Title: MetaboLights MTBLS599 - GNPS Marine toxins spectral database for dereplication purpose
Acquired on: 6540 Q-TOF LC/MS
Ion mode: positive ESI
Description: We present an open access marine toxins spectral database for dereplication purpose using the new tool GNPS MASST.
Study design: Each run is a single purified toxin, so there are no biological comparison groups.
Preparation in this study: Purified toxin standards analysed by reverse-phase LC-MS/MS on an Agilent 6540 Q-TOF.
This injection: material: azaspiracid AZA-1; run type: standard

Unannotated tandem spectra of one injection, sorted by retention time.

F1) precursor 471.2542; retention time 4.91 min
strong (>30%): 91.0534 89.0594 77.0383 62.9285 70.0645 67.0533 79.0530
medium (5-30%): 73.0273 64.9266 87.0431 81.0693 69.0694 65.0378 95.0842 71.0484 133.0854 93.0676 88.0751 105.0691 71.0847 135.0427 83.0845 109.1011 90.9760 119.0847 107.0848 107.0491 121.0987

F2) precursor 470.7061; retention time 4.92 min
strong (>30%): 91.0448 89.0503 77.0308 70.0580 62.9226 67.0473 87.0354
medium (5-30%): 79.0461 69.0629 95.0756 71.0781 64.9204 133.0719 81.0614 71.0417 88.0657 73.0204 135.0293 105.0585 65.0317 93.0601 107.0381 97.0549 63.0161 123.0669 80.0475 92.0459 133.0851

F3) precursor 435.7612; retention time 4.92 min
strong (>30%): 91.0536 89.0587 77.0378 70.0644 62.9282
medium (5-30%): 67.0534 79.0533 65.0380 87.0435 73.0276 95.0848 64.9265 81.0689 69.0693 93.0698 135.0425 88.0745 133.0856 71.0482 105.0690 63.0223 71.0847 90.9761 109.0994 107.0842 161.0953 83.0850 107.0468

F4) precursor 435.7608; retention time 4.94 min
strong (>30%): 91.0534 70.0644 89.0586
medium (5-30%): 77.0377 67.0536 62.9284 88.0750 79.0538 81.0692 73.0281 64.9263 87.0432 135.0421 105.0686 71.0843 69.0691 133.0851 107.0484 63.0222 65.0377 93.0690 95.0852 83.0849 107.0845 123.0792 90.9761 113.0581 109.0997

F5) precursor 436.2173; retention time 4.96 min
strong (>30%): 70.0576 91.0444 89.0500 77.0300 62.9222 88.0660
medium (5-30%): 67.0469 69.0625 81.0607 64.9198 79.0461 71.0778 95.0743 73.0205 87.0350 71.0410 135.0294 65.0317 133.0726 93.0595 63.0159 105.0588 90.9665 107.0376 107.0746 68.0428 83.0763 121.0876

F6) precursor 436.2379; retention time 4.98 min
strong (>30%): 70.0580 91.0447 89.0501 77.0303 88.0665 62.9224
medium (5-30%): 67.0472 71.0777 79.0460 135.0304 81.0609 87.0348 63.0167 69.0624 71.0418 107.0382 73.0201 105.0593 133.0719 64.9204 65.0315 95.0750 161.0797 93.0592 102.0810 123.0661 118.0642 109.0907

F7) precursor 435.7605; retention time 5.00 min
strong (>30%): 70.0647 77.0379 89.0590 91.0535 62.9282 88.0748 67.0534 81.0688 79.0537
medium (5-30%): 71.0846 63.0224 87.0429 69.0692 135.0424 71.0485 64.9268 95.0841 73.0274 105.0690 133.0840 107.0486 161.0947 65.0376 107.0847 109.0995 93.0685 102.0902 106.0857

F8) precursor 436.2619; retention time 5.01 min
strong (>30%): 70.0646 91.0532 77.0379 89.0588 62.9282 67.0536 88.0750 81.0686
medium (5-30%): 69.0689 71.0847 79.0536 87.0427 63.0225 71.0491 107.0480 93.0678 73.0273 135.0434 95.0843 64.9265 65.0377 72.0798 133.0847 105.0695 60.0801 123.0792 107.0837 85.1003

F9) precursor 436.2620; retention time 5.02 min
strong (>30%): 91.0535 70.0646 89.0590 77.0378 62.9283 79.0537 67.0534 88.0745 72.0802
medium (5-30%): 64.9263 133.0853 81.0682 87.0433 69.0691 71.0849 71.0479 105.0687 107.0481 73.0277 65.0380 135.0426 93.0681 107.0835 95.0848 161.0942 119.0846 83.0847 60.0809

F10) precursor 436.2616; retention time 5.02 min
strong (>30%): 91.0536 89.0589 70.0648 77.0380 62.9280 67.0536 69.0692 81.0697
medium (5-30%): 88.0741 79.0531 72.0804 64.9263 87.0425 73.0279 133.0850 71.0850 93.0691 95.0844 105.0690 71.0481 65.0378 135.0429 121.0999 63.0220 83.0843 115.0522 107.0487 80.0517

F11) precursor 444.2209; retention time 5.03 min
strong (>30%): 91.0446 89.0503 70.0577 77.0303 62.9223 67.0466 72.0734
medium (5-30%): 88.0665 87.0349 81.0609 73.0208 64.9198 79.0462 69.0627 133.0709 71.0407 95.0752 71.0780 362.2320 65.0317 93.0598 107.0748 90.9659 105.0580 168.1212 83.0766 73.0565 119.0729

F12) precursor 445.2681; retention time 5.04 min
strong (>30%): 362.2667 168.1371 91.0532 89.0590 70.0644 62.9288 77.0380 67.0535 69.0691 154.1210
medium (5-30%): 81.0689 87.0435 81.0321 220.1680 65.0376 64.9264 363.2711 72.0799 133.0845 79.0535 71.0486 125.0588 73.0278 93.0677 105.0678 71.0853 88.0749 95.0850

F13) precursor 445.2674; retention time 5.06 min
strong (>30%): 362.2671 168.1371 89.0592 70.0647 154.1211 77.0379
medium (5-30%): 81.0331 62.9279 91.0532 363.2697 220.1680 81.0693 67.0535 125.0585 183.1000 79.0535 95.0843 87.0436 71.0849 105.0684 64.9266 69.0692 133.0846 277.1409 73.0278 123.0792 88.0751 93.0687

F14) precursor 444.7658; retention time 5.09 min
strong (>30%): 89.0587 77.0377 91.0535 62.9283 67.0535 362.2668 71.0846 70.0647 168.1373 81.0684 95.0847 79.0536 69.0692
medium (5-30%): 93.0688 73.0272 88.0751 87.0441 133.0862 64.9263 71.0489 105.0685 109.0998 83.0842 121.0992 113.0582 85.1000 107.0843 72.0797

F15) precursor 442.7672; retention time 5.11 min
strong (>30%): 89.0590 77.0381 67.0534 91.0534 70.0645 62.9282 69.0686 81.0687 71.0849
medium (5-30%): 95.0843 87.0432 88.0749 133.0848 79.0533 93.0682 71.0487 73.0279 105.0686 64.9262 83.0849 97.0640 85.0995 90.9759 109.1002 168.1371 107.0838 119.0841 73.0634

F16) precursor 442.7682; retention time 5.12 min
strong (>30%): 89.0588 62.9281 91.0530 70.0644 81.0685 77.0378 71.0851 67.0536 79.0536
medium (5-30%): 93.0689 69.0691 87.0434 73.0272 64.9260 88.0740 133.0853 95.0845 105.0689 83.0838 65.0382 85.1004 60.0436 109.0994 71.0490 107.0841 72.0809 123.0801 90.9753

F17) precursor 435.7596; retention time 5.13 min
strong (>30%): 89.0589 62.9285 70.0646 67.0536 71.0844 69.0697 77.0380 91.0533 79.0535
medium (5-30%): 81.0688 95.0850 87.0439 71.0484 93.0686 64.9263 65.0377 73.0278 133.0849 105.0684 88.0750 85.1001 119.0834 123.0796 97.0640 83.0843 60.0446 90.9756 68.0494

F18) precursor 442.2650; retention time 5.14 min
strong (>30%): 89.0589 77.0381 91.0533 70.0646 62.9283 71.0847 67.0536
medium (5-30%): 69.0688 95.0843 87.0432 79.0536 81.0694 93.0687 64.9261 83.0843 71.0485 88.0746 65.0380 133.0866 73.0279 85.1001 105.0688 90.9757 119.0833 123.0790 107.0827 80.9464 73.0644

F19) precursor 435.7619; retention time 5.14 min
strong (>30%): 89.0589 70.0647 62.9284 71.0848 67.0533 91.0531 77.0380
medium (5-30%): 87.0432 69.0692 88.0743 81.0692 65.0379 79.0533 73.0269 71.0480 93.0693 83.0843 133.0854 95.0846 64.9261 107.0844 85.1004 105.0687 73.0642 83.0476 119.0839 115.0525 97.0643

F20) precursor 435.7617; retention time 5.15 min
strong (>30%): 89.0590 77.0380 62.9283 70.0643 67.0535 91.0536 71.0848
medium (5-30%): 81.0695 79.0537 95.0848 87.0437 69.0691 64.9265 88.0743 83.0848 133.0861 71.0481 73.0274 65.0379 93.0689 85.1003 105.0688 90.9753 123.0802 80.0512 109.1005 107.0840 97.0643

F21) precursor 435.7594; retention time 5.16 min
strong (>30%): 89.0588 62.9286 70.0649 91.0539 77.0377 67.0536 69.0689 71.0850 87.0425 81.0689 95.0846
medium (5-30%): 79.0536 133.0844 64.9263 93.0688 73.0276 88.0745 71.0486 105.0685 73.0634 85.1006 109.0638 123.0802 65.0381 119.0858 83.0850 107.0840 72.0809

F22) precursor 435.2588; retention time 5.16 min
strong (>30%): 89.0589 77.0379 62.9285 70.0644 91.0533 71.0853
medium (5-30%): 87.0427 69.0693 67.0535 73.0273 81.0686 64.9266 133.0845 71.0482 79.0536 88.0750 105.0684 95.0854 107.0852 93.0686 83.0845 85.0997 65.0372 119.0846 109.0999 90.9743 139.9133 121.0992

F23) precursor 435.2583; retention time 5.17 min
strong (>30%): 89.0586 70.0644 77.0379 62.9283 67.0535 91.0531 71.0847
medium (5-30%): 81.0690 87.0435 79.0535 69.0693 95.0841 71.0488 64.9266 133.0859 88.0748 65.0378 123.0793 93.0694 105.0685 73.0279 83.0482 83.0846 73.0643 121.1002 107.0843 85.0997 90.9760

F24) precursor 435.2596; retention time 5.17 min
strong (>30%): 89.0587 70.0643 77.0382 62.9283 71.0853
medium (5-30%): 91.0536 79.0534 67.0535 87.0434 88.0744 81.0688 69.0688 95.0845 64.9262 73.0276 133.0854 71.0480 105.0690 123.0798 109.1003 93.0690 83.0840 94.0646 101.0590 85.1000 90.0621 80.9469 69.0348

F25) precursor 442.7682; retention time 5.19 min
strong (>30%): 89.0590 71.0848 70.0642 62.9286 77.0385
medium (5-30%): 81.0685 87.0433 91.0534 67.0537 69.0693 133.0844 79.0531 71.0482 64.9263 88.0751 93.0694 85.1007 73.0276 95.0849 83.0852 109.0996 65.0381 60.0436 105.0695 119.0832 123.0783 107.0844 121.0997

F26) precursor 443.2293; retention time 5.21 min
strong (>30%): 89.0504 71.0784
medium (5-30%): 77.0310 62.9228 70.0579 81.0610 91.0453 69.0630 67.0473 133.0727 79.0459 87.0350 64.9203 85.0926 95.0752 71.0412 88.0666 73.0206 93.0610 83.0771 73.0574 65.0318 109.0894 60.0384 90.9671 105.0585 97.0554 85.0558

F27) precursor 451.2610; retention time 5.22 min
strong (>30%): 89.0589 71.0851
medium (5-30%): 77.0382 62.9282 70.0648 67.0534 91.0535 69.0692 81.0684 60.0441 133.0852 79.0530 87.0431 85.1011 95.0849 64.9261 71.0488 109.0998 105.0693 73.0277 88.0747 85.0639 65.0375 93.0682 83.0853 73.0642 121.0646 125.0943

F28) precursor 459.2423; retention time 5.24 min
strong (>30%): 89.0587 71.0849
medium (5-30%): 91.0534 62.9283 77.0378 81.0690 67.0536 95.0844 60.0437 125.0949 85.1003 69.0688 70.0641 71.0477 133.0850 85.0634 87.0435 105.0685 109.0997 107.0847 93.0689 119.0841 73.0272 97.0642 79.0536 64.9271 133.0963 73.0642

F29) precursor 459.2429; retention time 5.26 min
strong (>30%): 89.0591 71.0848
medium (5-30%): 60.0438 67.0533 77.0377 85.0643 81.0692 79.0533 69.0692 91.0533 95.0846 62.9281 85.1004 133.0851 70.0650 125.0944 87.0430 107.0837 93.0689 71.0485 73.0280 133.0970 119.0848 111.0794 123.0791 73.0644 109.1003 105.0696

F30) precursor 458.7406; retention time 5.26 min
strong (>30%): 89.0590 71.0849
medium (5-30%): 77.0378 60.0438 95.0845 81.0691 62.9281 67.0535 85.0645 69.0692 91.0539 87.0428 71.0484 70.0646 133.0851 85.1001 107.0844 125.0953 105.0683 79.0533 73.0278 88.0747 93.0689 97.0642 83.0849 109.1004 121.0997 65.0380
